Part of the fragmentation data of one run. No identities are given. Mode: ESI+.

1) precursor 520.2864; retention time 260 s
(501.0074,100)
(503.1473,63)
(502.0202,49)
(249.1100,16)
(457.0324,10)
(503.8430,9)
(458.9897,9)
(444.0180,8)
(341.1119,8)
(474.0474,7)
(445.2381,7)
(504.1620,7)
(446.0884,7)
(473.0086,7)

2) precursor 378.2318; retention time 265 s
(334.0501,100)
(350.0501,76)
(359.0497,60)
(322.0652,47)
(319.0215,38)
(292.9833,28)
(333.0180,26)
(215.0842,25)
(341.2234,23)
(360.1924,21)
(297.1096,21)
(360.9296,20)
(332.1357,20)
(253.1079,20)

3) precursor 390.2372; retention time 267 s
(362.0942,100)
(347.1024,85)
(363.0630,29)
(371.0650,28)
(219.0704,20)
(375.0843,20)
(373.0587,16)
(372.0966,13)
(348.1095,13)
(346.0611,10)
(292.0843,8)
(357.0315,8)
(327.0302,5)
(240.0039,5)

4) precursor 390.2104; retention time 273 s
(370.9983,100)
(371.9840,26)
(347.1102,15)
(362.1036,14)
(345.0275,14)
(372.2156,14)
(373.0582,12)
(313.0496,12)
(363.0919,11)
(371.2003,10)
(305.0814,8)
(254.9632,8)
(373.3030,8)
(360.1646,8)

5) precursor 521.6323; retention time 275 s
(506.1404,100)
(505.1403,37)
(503.2052,29)
(504.1643,29)
(214.1329,27)
(292.0840,22)
(377.1220,21)
(232.1717,18)
(165.0720,17)
(394.1652,6)
(488.1897,6)
(215.0718,6)
(392.9722,5)
(264.1131,4)

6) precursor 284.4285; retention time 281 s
(199.1176,100)
(157.1640,22)
(213.1441,14)
(200.1411,9)
(223.1214,4)
(158.0436,4)
(214.1894,2)
(267.1208,2)

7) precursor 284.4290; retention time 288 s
(199.1275,100)
(157.1325,30)
(213.2042,19)
(237.1066,8)
(200.1419,6)
(267.2339,4)
(266.1475,3)
(128.1457,3)
(223.1341,3)
(158.0672,2)
(184.1705,2)
(139.0921,2)

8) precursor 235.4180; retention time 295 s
(203.0923,100)
(161.1119,89)
(133.1173,30)
(175.1181,29)
(204.0851,11)
(176.1129,7)
(159.0865,6)
(162.0926,5)
(134.1243,4)
(160.1165,2)
(147.0881,2)

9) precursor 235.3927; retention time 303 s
(203.0826,100)
(161.1026,67)
(175.1280,30)
(133.0855,25)
(134.1686,7)
(176.0527,6)
(204.1433,6)
(162.0851,4)
(189.0286,3)
(228.8346,3)
(109.0969,2)
(159.1211,2)
(147.0660,2)
(160.1448,2)

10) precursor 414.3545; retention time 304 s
(396.1919,100)
(397.1997,76)
(395.1987,62)
(379.0997,33)
(250.9591,29)
(271.1494,22)
(213.0771,18)
(239.1627,17)
(301.2143,16)
(377.1429,16)
(253.1751,15)
(333.1494,14)
(275.2123,14)
(303.1161,13)

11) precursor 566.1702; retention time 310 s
(548.1605,100)
(530.1787,78)
(531.1107,31)
(512.2242,25)
(549.1455,22)
(529.8326,21)
(292.0803,18)
(547.2458,18)
(546.1898,15)
(548.8293,14)
(548.5389,13)
(513.2023,12)
(293.1042,9)
(528.2311,8)

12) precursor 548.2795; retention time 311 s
(530.1476,100)
(512.1674,20)
(531.1752,20)
(292.0325,14)
(530.9053,12)
(529.1481,11)
(513.1143,11)
(529.5392,8)
(274.1367,7)
(276.1216,6)
(310.0207,6)
(532.1054,5)
(528.8524,5)
(528.1689,5)

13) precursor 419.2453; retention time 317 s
(401.2032,100)
(347.2130,39)
(402.1852,27)
(383.1759,23)
(365.2278,18)
(257.1772,10)
(305.0848,9)
(400.2067,8)
(329.1497,8)
(389.2970,7)
(348.1938,7)
(293.1370,7)
(311.1303,7)
(175.1104,7)

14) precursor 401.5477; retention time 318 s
(383.2054,100)
(365.1684,37)
(371.0830,23)
(384.2166,22)
(385.1791,22)
(257.1272,14)
(347.1902,14)
(382.1921,13)
(259.1879,12)
(329.1142,10)
(239.1081,10)
(241.1597,10)
(353.2154,10)
(275.1116,9)

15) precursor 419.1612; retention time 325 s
(401.1870,100)
(400.2296,99)
(399.1807,75)
(383.1686,30)
(381.2194,16)
(311.0206,12)
(402.1879,11)
(371.2533,11)
(363.2098,10)
(335.1900,10)
(257.1065,9)
(347.1811,9)
(329.1835,8)
(225.0384,8)

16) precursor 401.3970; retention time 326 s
(383.1916,100)
(382.1802,43)
(365.1999,31)
(384.2263,23)
(287.1537,16)
(257.1432,12)
(340.1102,12)
(271.0644,11)
(353.1294,11)
(259.1364,10)
(239.0779,10)
(335.1935,10)
(366.1713,9)
(347.1559,9)

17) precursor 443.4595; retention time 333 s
(426.2238,100)
(425.2191,42)
(396.2492,38)
(424.1650,34)
(408.2099,25)
(427.2262,15)
(201.1422,15)
(327.1058,11)
(406.1548,6)
(205.0859,6)
(310.0654,6)
(219.2166,6)
(213.2099,5)
(412.2275,5)

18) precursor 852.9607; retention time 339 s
(706.4440,100)
(707.3885,87)
(708.3569,34)
(398.3091,20)
(399.2997,20)

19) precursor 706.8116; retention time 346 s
(560.3125,100)
(561.3169,77)
(398.3084,50)
(399.2803,27)
(562.3090,12)
(367.1802,4)
(400.4129,4)
(690.1478,3)
(704.4349,3)
(583.2404,3)
(380.2761,3)

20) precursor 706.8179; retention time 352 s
(560.3088,100)
(561.3416,66)
(398.2822,45)
(399.3795,14)
(562.3147,12)
(705.2952,8)
(400.3161,8)
(380.3138,6)
(689.0777,6)
(607.3024,5)
(690.1603,5)
(366.2918,5)
(704.3964,4)
(606.3342,3)

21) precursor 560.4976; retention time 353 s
(398.3329,100)
(399.2842,47)
(380.3446,42)
(543.1914,36)
(542.2329,35)
(425.1227,25)
(528.9172,24)
(312.1435,23)
(544.1929,23)
(370.0612,12)
(540.9014,12)
(470.9816,11)
(484.0181,10)
(477.1147,9)

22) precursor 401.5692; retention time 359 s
(383.1950,100)
(371.2209,50)
(365.2323,29)
(384.2310,23)
(382.2057,13)
(372.2115,12)
(347.2032,10)
(366.2296,9)
(353.1986,9)
(385.0711,8)
(267.1797,7)
(241.1771,7)
(325.1753,5)
(337.1710,5)

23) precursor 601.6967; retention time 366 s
(559.0149,100)
(570.9347,82)
(541.2321,32)
(569.2131,31)
(455.2413,12)
(441.2391,12)
(570.1602,12)
(542.1948,12)
(471.2147,11)
(527.1878,11)
(583.2450,10)
(523.2128,10)
(552.9592,8)
(584.2513,8)

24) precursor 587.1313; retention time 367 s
(554.9651,100)
(261.0113,97)
(525.2418,45)
(555.9994,31)
(526.1945,21)
(302.2255,18)
(284.2361,16)
(340.1305,14)
(526.9491,14)
(353.1770,13)
(262.0128,12)
(569.1173,11)
(568.0369,10)
(556.9542,9)

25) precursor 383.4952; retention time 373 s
(365.2119,100)
(347.2136,33)
(366.1770,21)
(353.1782,20)
(239.1393,20)
(337.2329,18)
(305.1891,16)
(307.1782,15)
(241.2045,15)
(259.1361,12)
(227.1449,11)
(249.2038,11)
(325.1606,10)
(335.2151,9)

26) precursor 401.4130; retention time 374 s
(383.1964,100)
(365.2203,26)
(384.1983,22)
(371.2215,21)
(353.2291,11)
(239.1540,11)
(287.1874,10)
(347.1999,10)
(253.1769,7)
(335.2330,7)
(227.1128,7)
(241.1195,7)
(366.1802,6)
(223.1758,6)

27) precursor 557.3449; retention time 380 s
(541.9506,100)
(524.9641,92)
(525.9930,84)
(538.9781,41)
(542.9667,32)
(526.9632,19)
(528.9882,16)
(539.9547,13)
(543.9291,7)
(496.9622,7)
(527.9961,4)
(529.9243,4)
(541.0123,3)

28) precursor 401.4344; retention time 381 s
(383.2200,100)
(365.1868,32)
(353.1974,17)
(384.1963,16)
(371.1941,14)
(347.2533,13)
(275.1499,11)
(366.2588,9)
(335.1911,8)
(257.1953,8)
(239.1625,7)
(385.2154,6)
(348.1494,5)
(258.1656,5)

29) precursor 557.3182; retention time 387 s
(524.9808,100)
(541.9370,91)
(525.9839,79)
(538.9576,33)
(526.9795,28)
(542.9414,27)
(527.9723,18)
(539.9837,13)
(528.9944,10)
(543.9387,6)
(496.9748,6)
(523.9412,5)
(540.9673,5)
(513.0219,4)

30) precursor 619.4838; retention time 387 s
(586.9666,100)
(554.9395,40)
(587.9604,31)
(555.9297,15)
(588.9768,9)
(600.9811,8)
(526.9796,6)
(261.0361,6)
(556.9928,4)
(601.9385,3)
(573.0258,3)
(527.9609,2)

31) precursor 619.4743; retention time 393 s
(586.9540,100)
(554.9713,41)
(587.9524,38)
(602.9387,33)
(555.9829,17)
(600.9950,10)
(588.8784,7)
(261.0410,5)
(526.9672,4)
(341.0232,4)
(602.0364,3)
(573.0195,3)
(556.9677,3)
(558.1242,3)

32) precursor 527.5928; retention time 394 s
(509.2377,100)
(457.2069,85)
(355.0994,45)
(510.2442,29)
(458.1826,22)
(367.0901,18)
(278.1475,13)
(353.1012,12)
(491.2188,12)
(356.1947,10)
(459.1929,8)
(151.0683,7)
(439.0779,7)
(273.0880,6)

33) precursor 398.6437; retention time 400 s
(381.1817,100)
(197.1563,30)
(253.2093,26)
(327.2327,22)
(379.2302,19)
(219.0984,19)
(157.0627,18)
(382.1276,17)
(369.1568,15)
(149.1118,14)
(273.0679,14)
(145.1340,11)
(383.2954,11)
(201.2093,11)

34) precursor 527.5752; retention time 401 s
(509.2173,100)
(457.2024,64)
(511.0459,53)
(355.1709,40)
(510.1499,35)
(482.9987,22)
(508.2593,20)
(367.1559,19)
(439.1505,11)
(385.1928,11)
(491.2718,11)
(493.1962,10)
(257.1609,10)
(510.3270,9)

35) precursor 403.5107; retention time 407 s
(385.2570,100)
(367.2095,58)
(386.2174,29)
(349.2165,23)
(241.1185,15)
(331.2793,12)
(355.2494,10)
(223.0891,10)
(253.1268,9)
(345.2144,9)
(368.2428,9)
(350.2034,8)
(235.1487,7)
(259.0895,7)

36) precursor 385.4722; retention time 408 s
(367.2121,100)
(241.1469,31)
(349.2178,29)
(368.2304,23)
(223.1775,19)
(253.1252,13)
(331.2400,12)
(259.1175,12)
(235.1422,10)
(337.2285,9)
(355.2208,8)
(242.1132,8)
(261.2182,8)
(350.2375,8)

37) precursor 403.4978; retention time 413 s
(385.2072,100)
(367.2418,53)
(349.2395,22)
(386.2369,21)
(355.2534,20)
(241.1664,14)
(368.2243,11)
(253.1475,10)
(223.1367,9)
(350.2255,8)
(373.2766,7)
(259.1656,7)
(345.2241,7)
(327.2026,7)

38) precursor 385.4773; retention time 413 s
(367.2010,100)
(349.2279,32)
(241.1405,24)
(368.1866,24)
(259.1394,16)
(257.1658,13)
(253.1489,10)
(223.1937,10)
(337.1866,10)
(350.1825,9)
(239.1652,7)
(255.1450,7)
(225.1381,7)
(309.1590,6)

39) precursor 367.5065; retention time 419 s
(349.2141,100)
(223.1045,20)
(331.2206,19)
(253.1161,18)
(241.1462,17)
(235.1329,15)
(309.2360,14)
(239.1324,13)
(211.1335,11)
(251.1498,10)
(237.1823,10)
(255.1427,10)
(307.2270,10)
(339.2463,10)

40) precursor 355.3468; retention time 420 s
(337.2028,100)
(295.2112,30)
(319.1921,24)
(241.1524,21)
(253.1641,21)
(313.2574,20)
(271.1414,17)
(309.2041,15)
(239.1619,13)
(259.1367,13)
(338.2444,11)
(257.1324,10)
(225.1715,10)
(267.1710,9)

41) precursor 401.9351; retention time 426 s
(383.2200,100)
(365.2010,24)
(384.2095,21)
(385.2200,15)
(347.1979,15)
(257.1917,13)
(366.2381,10)
(335.2067,10)
(271.1680,8)
(325.1502,8)
(371.1619,8)
(223.1783,7)
(367.1947,7)
(289.1129,7)

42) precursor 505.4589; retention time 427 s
(488.2034,100)
(460.2313,73)
(377.1951,60)
(359.1816,33)
(461.2408,19)
(489.2419,16)
(378.2020,9)
(444.2369,7)
(360.1865,7)
(363.0900,6)
(471.2993,5)
(358.1608,4)
(334.0777,4)
(376.1804,4)

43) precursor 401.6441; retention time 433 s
(383.1949,100)
(365.2332,40)
(384.2219,31)
(385.2219,30)
(371.1900,19)
(367.2329,19)
(353.2069,16)
(366.2158,13)
(382.2650,11)
(257.1219,10)
(219.1469,10)
(347.1838,9)
(289.1693,9)
(349.2159,8)

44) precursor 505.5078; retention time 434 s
(488.2315,100)
(460.2660,25)
(489.2288,20)
(486.2660,18)
(470.2595,16)
(377.2286,14)
(359.2277,8)
(487.2348,7)
(461.2215,6)
(378.2255,5)
(471.2355,5)
(360.1537,5)
(447.2681,4)
(452.2226,4)

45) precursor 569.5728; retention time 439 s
(509.2675,100)
(510.2457,30)
(353.1764,16)
(511.2433,6)

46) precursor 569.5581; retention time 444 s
(509.2583,100)
(510.2334,24)
(353.1794,11)
(511.1799,5)
(354.1886,4)

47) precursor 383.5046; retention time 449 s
(365.2074,100)
(366.2439,33)
(241.1375,21)
(367.2562,18)
(347.1923,18)
(337.2925,17)
(243.1842,16)
(307.2050,16)
(364.1635,14)
(223.1331,14)
(225.1930,14)
(217.0963,13)
(255.1635,13)
(227.2014,12)

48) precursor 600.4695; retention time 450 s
(368.0923,100)
(436.0959,65)
(352.0797,53)
(369.1145,35)
(437.0940,24)
(350.0794,15)
(583.1425,14)
(581.1265,12)
(414.0757,11)
(532.0127,11)
(540.9916,11)
(582.2377,10)
(568.9075,10)
(353.0222,9)

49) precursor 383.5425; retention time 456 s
(365.2098,100)
(366.1916,33)
(267.1914,25)
(241.1563,20)
(347.2355,15)
(225.1333,15)
(337.2003,14)
(353.2085,12)
(297.2155,12)
(295.1671,12)
(239.1008,12)
(243.1828,12)
(223.1139,11)
(307.1744,11)

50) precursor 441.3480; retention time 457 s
(423.1746,100)
(422.1812,52)
(397.0742,41)
(353.1855,41)
(379.1942,33)
(411.1825,33)
(424.3078,28)
(396.1275,21)
(367.1472,20)
(214.1311,19)
(432.4953,15)
(380.1703,14)
(425.2841,14)
(231.2718,14)

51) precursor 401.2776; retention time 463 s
(383.2141,100)
(339.2076,44)
(381.1602,36)
(382.2769,30)
(384.2285,22)
(365.2018,18)
(340.2044,13)
(364.2164,13)
(241.0915,11)
(257.1252,9)
(323.1833,9)
(243.1446,9)
(353.2015,8)
(295.2131,7)

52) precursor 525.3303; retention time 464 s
(425.1959,100)
(508.2308,52)
(509.2442,29)
(507.3085,24)
(479.0731,24)
(506.2923,24)
(367.2240,21)
(497.0295,18)
(497.9574,16)
(499.0117,14)
(378.0408,12)
(511.5753,11)
(485.9934,11)
(506.9772,10)

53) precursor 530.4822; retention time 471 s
(292.0463,100)
(512.2005,93)
(466.2225,87)
(513.2167,43)
(321.0740,22)
(467.2673,20)
(277.0569,19)
(293.0504,17)
(244.0372,11)
(514.1020,9)
(495.1614,8)
(511.1265,7)
(242.0540,7)
(494.1862,7)

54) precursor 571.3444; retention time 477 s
(555.9689,100)
(556.9525,32)
(511.0026,31)
(538.9781,16)
(512.0013,11)
(539.9384,9)
(540.9484,8)
(557.9873,7)
(512.9777,4)

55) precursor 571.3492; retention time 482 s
(555.9840,100)
(556.9802,28)
(510.9914,24)
(538.9473,16)
(512.0093,11)
(539.9614,8)
(540.9713,7)
(557.9474,6)
(513.0181,2)
(541.9894,2)
(524.9969,2)

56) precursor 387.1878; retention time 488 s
(367.2366,100)
(369.2551,92)
(351.2368,55)
(370.2798,36)
(368.2424,36)
(352.2733,16)
(237.1661,16)
(293.1708,15)
(225.1773,15)
(223.1403,13)
(241.1730,13)
(339.2430,12)
(253.1550,12)
(349.2322,12)

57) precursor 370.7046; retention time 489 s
(353.2097,100)
(351.2411,30)
(335.2103,24)
(341.2175,19)
(354.2201,17)
(241.1358,14)
(255.1779,14)
(237.1836,13)
(352.2586,13)
(323.2177,12)
(239.0985,10)
(295.2238,10)
(251.1348,9)
(211.1915,9)

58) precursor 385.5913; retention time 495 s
(367.2329,100)
(368.2021,24)
(349.2253,22)
(241.1346,13)
(243.1842,12)
(255.1782,10)
(309.2394,10)
(355.2651,9)
(369.2304,9)
(253.1306,9)
(271.1876,8)
(259.1442,8)
(257.1724,7)
(223.1391,7)

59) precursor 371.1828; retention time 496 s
(351.2577,100)
(353.2170,76)
(241.1352,47)
(352.2571,43)
(255.1642,35)
(243.1712,20)
(227.1793,20)
(333.2068,15)
(341.1747,15)
(295.1912,14)
(239.1814,14)
(225.1513,13)
(354.2331,13)
(335.1978,13)

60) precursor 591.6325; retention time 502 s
(574.2409,100)
(232.1319,75)
(360.1626,64)
(573.2180,42)
(233.1591,41)
(214.1439,41)
(575.2513,29)
(445.2344,15)
(361.1582,12)
(342.1996,12)
(332.2452,11)
(463.2162,8)
(234.1603,8)
(215.1181,8)

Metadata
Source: Fungi
Instrument: amaZon X
Study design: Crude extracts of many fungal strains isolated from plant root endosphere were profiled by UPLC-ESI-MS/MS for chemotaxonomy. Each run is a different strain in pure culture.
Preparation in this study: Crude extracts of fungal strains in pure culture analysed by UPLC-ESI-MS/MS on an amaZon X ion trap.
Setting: root endosphere isolate
Method: UPLC-ESI-MS/MS, amaZon X
Material: crude extract of pure fungal culture
Title: Metabolomics-based chemotaxonomy of root endophytic fungi - UPLC-ESI-MS/MS dataset
